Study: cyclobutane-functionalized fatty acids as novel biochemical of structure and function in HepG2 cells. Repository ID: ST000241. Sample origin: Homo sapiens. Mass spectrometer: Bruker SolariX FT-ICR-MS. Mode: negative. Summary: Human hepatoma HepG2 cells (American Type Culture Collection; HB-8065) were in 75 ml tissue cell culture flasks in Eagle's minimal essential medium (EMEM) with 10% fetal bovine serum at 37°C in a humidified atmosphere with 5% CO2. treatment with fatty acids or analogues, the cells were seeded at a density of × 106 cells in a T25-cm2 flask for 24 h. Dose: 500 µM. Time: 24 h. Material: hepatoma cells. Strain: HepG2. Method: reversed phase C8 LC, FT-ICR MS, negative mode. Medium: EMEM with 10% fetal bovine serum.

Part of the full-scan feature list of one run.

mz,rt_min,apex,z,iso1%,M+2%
768.498,27.17,1.7e5,-,-,-
842.651,27.17,1.6e5,-,-,-
802.496,27.18,1.9e5,1,70,-
1527.048,27.20,1.6e5,-,-,-
1034.702,27.21,9.3e5,1,71,23
808.403,27.21,6.2e5,1,46,-
768.574,27.23,2.1e5,-,-,-
1498.014,27.23,1.8e5,-,-,-
756.538,27.24,3.0e5,-,-,-
256.195,27.26,7.3e5,3,44,-
1502.031,27.26,1.9e5,-,-,-
768.488,27.27,1.5e5,-,-,-
770.525,27.29,1.5e5,-,-,-
730.523,27.30,4.5e5,1,49,-
872.659,27.30,4.2e5,1,64,-
838.539,27.36,1.1e6,-,-,-
1018.709,27.36,2.7e5,1,72,-
757.541,27.36,1.7e5,-,-,-
840.544,27.39,2.3e5,-,-,-
820.565,27.41,3.0e5,-,-,-
802.541,27.42,1.0e6,1,50,-
864.529,27.42,2.6e5,-,-,-
751.515,27.42,2.4e5,-,-,-
1499.014,27.42,1.4e5,-,-,-
776.508,27.44,2.2e5,-,-,-
832.576,27.44,1.6e5,-,-,-
839.542,27.45,6.1e5,-,-,-
680.606,27.45,3.2e5,1,55,-
821.569,27.45,2.4e5,-,-,-
829.558,27.45,1.7e5,-,-,-
256.195,27.48,6.8e5,-,-,-
828.556,27.50,2.2e5,-,-,-
856.665,27.50,2.2e5,-,-,-
256.529,27.53,4.1e5,-,-,-
855.572,27.53,2.5e5,-,-,-
247.857,27.53,1.7e5,-,-,-
776.545,27.53,1.7e5,-,-,-
832.533,27.53,1.6e5,-,-,-
1471.057,27.54,2.3e5,1,82,-
1526.046,27.54,2.1e5,-,-,-
810.507,27.54,1.7e5,-,-,-
1474.017,27.57,2.4e5,-,-,-
1502.036,27.57,2.0e5,-,-,-
1527.049,27.59,2.1e5,1,68,-
769.502,27.59,1.8e5,-,-,-
836.521,27.60,3.9e5,1,57,-
1486.014,27.60,2.4e5,-,-,-
743.500,27.60,1.8e5,1,69,-
1499.012,27.60,1.7e5,-,-,-
768.489,27.62,2.3e5,1,53,-
256.195,27.63,1.1e6,3,46,-
1512.029,27.63,1.1e6,1,93,54
831.529,27.63,2.7e5,-,-,-
384.272,27.63,1.7e5,2,51,-
805.515,27.63,1.6e5,-,-,-
768.536,27.65,2.0e7,1,48,12
1538.046,27.65,1.2e6,1,92,55
1500.026,27.65,3.4e5,1,81,-
384.286,27.65,2.9e5,2,47,-
742.523,27.66,1.0e7,1,46,10
247.522,27.68,6.7e5,3,45,-
768.475,27.68,1.4e5,-,-,-
1487.015,27.69,2.4e5,-,-,-
1498.010,27.69,1.6e5,-,-,-
742.540,27.71,7.6e5,1,48,-
792.535,27.71,3.7e5,1,54,-
371.278,27.71,1.6e5,-,-,-
1515.044,27.72,2.9e5,-,-,-
981.099,27.72,1.6e5,-,-,-
836.434,27.74,9.3e5,1,44,10
694.621,27.75,8.2e5,1,51,16
1475.021,27.78,1.9e5,-,-,-
776.508,27.80,2.3e5,-,-,-
1488.026,27.83,3.3e5,1,79,-
804.543,27.86,1.4e5,-,-,-
776.526,27.87,2.1e6,-,-,-
1462.020,27.87,2.0e5,1,100,-
239.522,27.89,3.0e5,-,-,-
719.505,27.89,2.2e5,-,-,-
745.525,27.89,1.4e5,-,-,-
749.567,27.92,2.0e5,1,54,-
865.533,27.92,1.5e5,-,-,-
671.068,27.92,1.5e5,-,-,-
772.559,27.93,1.5e5,-,-,-
857.588,27.95,5.0e5,-,-,-
750.512,27.95,4.7e5,-,-,-
778.532,27.96,3.0e5,-,-,-
239.522,27.98,5.6e5,-,-,-
856.585,28.01,6.5e5,-,-,-
1490.039,28.01,2.1e5,-,-,-
718.487,28.02,2.0e5,-,-,-
770.554,28.04,8.6e5,1,54,-
1464.036,28.04,4.1e5,-,-,-
718.480,28.04,1.4e5,-,-,-
239.521,28.05,6.4e5,-,-,-
1476.031,28.06,2.0e5,1,111,-
744.538,28.08,5.1e6,1,46,11
814.540,28.08,8.3e5,-,-,-
248.194,28.08,2.8e5,-,-,-
781.516,28.08,2.2e5,1,38,-
